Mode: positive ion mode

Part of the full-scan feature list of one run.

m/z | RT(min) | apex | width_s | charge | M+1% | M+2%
744.712 | 17.77 | 3.5e1 | 4 | - | - | -
495.443 | 17.78 | 1.1e2 | 4 | - | - | -
451.386 | 17.78 | 1.0e2 | 31 | - | - | -
425.372 | 17.78 | 8.6e1 | 4 | - | - | -
668.567 | 17.78 | 7.8e1 | 3 | - | - | -
610.168 | 17.78 | 6.8e1 | 7 | - | - | -
383.329 | 17.78 | 4.4e1 | 13 | - | - | -
980.254 | 17.78 | 3.5e1 | 4 | - | - | -
409.345 | 17.79 | 9.8e1 | 10 | - | - | -
637.618 | 17.79 | 7.6e1 | 4 | - | - | -
746.550 | 17.80 | 1.2e2 | 9 | - | - | -
658.608 | 17.80 | 1.1e2 | 3 | - | - | -
484.823 | 17.80 | 8.4e1 | 4 | - | - | -
465.801 | 17.81 | 9.7e1 | 2 | - | - | -
661.617 | 17.81 | 9.3e1 | 7 | - | - | -
104.011 | 17.82 | 1.0e2 | 2 | - | - | -
103.014 | 17.82 | 6.8e1 | 2 | - | - | -
462.813 | 17.83 | 1.1e2 | 3 | - | - | -
508.814 | 17.83 | 8.5e1 | 2 | - | - | -
183.964 | 17.83 | 1.2e2 | 2 | - | - | -
429.752 | 17.83 | 6.1e1 | 3 | - | - | -
126.966 | 17.83 | 5.2e1 | 7 | - | - | -
105.960 | 17.84 | 6.2e1 | 2 | - | - | -
130.011 | 17.86 | 1.0e2 | 11 | - | - | -
199.984 | 17.86 | 8.4e1 | 3 | - | - | -
140.956 | 17.86 | 5.3e1 | 4 | - | - | -
420.776 | 17.86 | 4.2e1 | 8 | - | - | -
110.522 | 17.87 | 8.2e1 | 14 | - | - | -
112.962 | 17.87 | 5.4e1 | 15 | - | - | -
277.862 | 17.88 | 1.0e2 | 7 | - | - | -
271.888 | 17.88 | 7.1e1 | 5 | - | - | -
109.023 | 17.88 | 5.2e1 | 11 | - | - | -
153.990 | 17.88 | 3.8e1 | 5 | - | - | -
328.887 | 17.88 | 9.4e1 | 4 | - | - | -
279.862 | 17.88 | 5.8e1 | 3 | - | - | -
163.995 | 17.88 | 5.6e1 | 8 | - | - | -
494.796 | 17.88 | 5.2e1 | 2 | - | - | -
425.780 | 17.88 | 3.7e1 | 5 | - | - | -
124.959 | 17.88 | 3.3e1 | 4 | - | - | -
145.935 | 17.89 | 6.9e1 | 8 | - | - | -
453.776 | 17.89 | 6.8e1 | 13 | - | - | -
254.863 | 17.89 | 6.5e1 | 3 | - | - | -
138.997 | 17.90 | 5.9e1 | 12 | - | - | -
291.858 | 17.90 | 4.9e1 | 3 | - | - | -
275.889 | 17.91 | 1.1e2 | 13 | - | - | -
102.016 | 17.91 | 5.7e1 | 19 | - | - | -
105.965 | 17.91 | 5.5e1 | 6 | - | - | -
136.464 | 17.91 | 3.7e1 | 11 | - | - | -
169.981 | 17.92 | 1.2e2 | 13 | - | - | -
297.880 | 17.92 | 1.1e2 | 4 | - | - | -
171.995 | 17.92 | 1.0e2 | 15 | - | - | -
125.963 | 17.92 | 7.1e1 | 12 | - | - | -
155.990 | 17.92 | 6.5e1 | 7 | - | - | -
140.961 | 17.92 | 5.8e1 | 18 | - | - | -
102.019 | 17.92 | 5.5e1 | 5 | - | - | -
153.000 | 17.92 | 5.1e1 | 13 | - | - | -
480.714 | 17.92 | 5.0e1 | 3 | - | - | -
152.961 | 17.92 | 4.2e1 | 5 | - | - | -
263.866 | 17.94 | 6.0e1 | 5 | - | - | -
180.995 | 17.94 | 4.4e1 | 5 | - | - | -
361.790 | 17.94 | 3.8e1 | 8 | - | - | -
247.946 | 17.94 | 7.2e1 | 5 | - | - | -
263.870 | 17.94 | 6.9e1 | 9 | - | - | -
404.793 | 17.94 | 5.5e1 | 7 | - | - | -
279.864 | 17.94 | 3.9e1 | 3 | - | - | -
143.043 | 17.94 | 3.6e1 | 4 | - | - | -
494.806 | 17.95 | 5.6e1 | 5 | - | - | -
260.880 | 17.95 | 5.3e1 | 8 | - | - | -
404.803 | 17.95 | 4.5e1 | 5 | - | - | -
408.783 | 17.96 | 1.3e2 | 13 | - | - | -
176.977 | 17.96 | 4.8e1 | 8 | - | - | -
449.799 | 17.96 | 3.4e1 | 8 | - | - | -
525.705 | 17.97 | 4.2e1 | 4 | - | - | -
481.710 | 17.97 | 4.0e1 | 11 | - | - | -
180.993 | 17.98 | 4.7e1 | 7 | - | - | -
318.792 | 17.99 | 6.7e1 | 14 | - | - | -
247.866 | 17.99 | 3.2e1 | 4 | - | - | -
114.970 | 17.99 | 1.2e2 | 19 | - | - | -
244.872 | 17.99 | 6.0e1 | 15 | - | - | -
276.893 | 17.99 | 5.9e1 | 6 | - | - | -
271.893 | 17.99 | 4.9e1 | 4 | - | - | -
165.988 | 18.00 | 4.2e1 | 6 | - | - | -
404.810 | 18.00 | 3.8e1 | 5 | - | - | -
129.960 | 18.00 | 3.4e1 | 8 | - | - | -
126.970 | 18.01 | 4.7e1 | 12 | - | - | -
509.714 | 18.01 | 4.5e1 | 6 | - | - | -
259.891 | 18.02 | 1.0e2 | 13 | - | - | -
247.946 | 18.02 | 7.1e1 | 3 | - | - | -
285.890 | 18.02 | 6.7e1 | 7 | - | - | -
183.987 | 18.02 | 6.5e1 | 10 | - | - | -
305.892 | 18.02 | 4.6e1 | 9 | - | - | -
406.790 | 18.02 | 4.5e1 | 12 | - | - | -
361.796 | 18.05 | 3.3e1 | 7 | - | - | -
276.898 | 18.05 | 5.8e1 | 7 | - | - | -
509.710 | 18.05 | 3.5e1 | 7 | - | - | -
143.046 | 18.06 | 4.3e1 | 17 | - | - | -
112.964 | 18.07 | 4.2e1 | 11 | - | - | -
184.989 | 18.08 | 5.6e1 | 5 | - | - | -
263.867 | 18.08 | 5.4e1 | 10 | - | - | -
143.963 | 18.09 | 7.7e1 | 41 | - | - | -
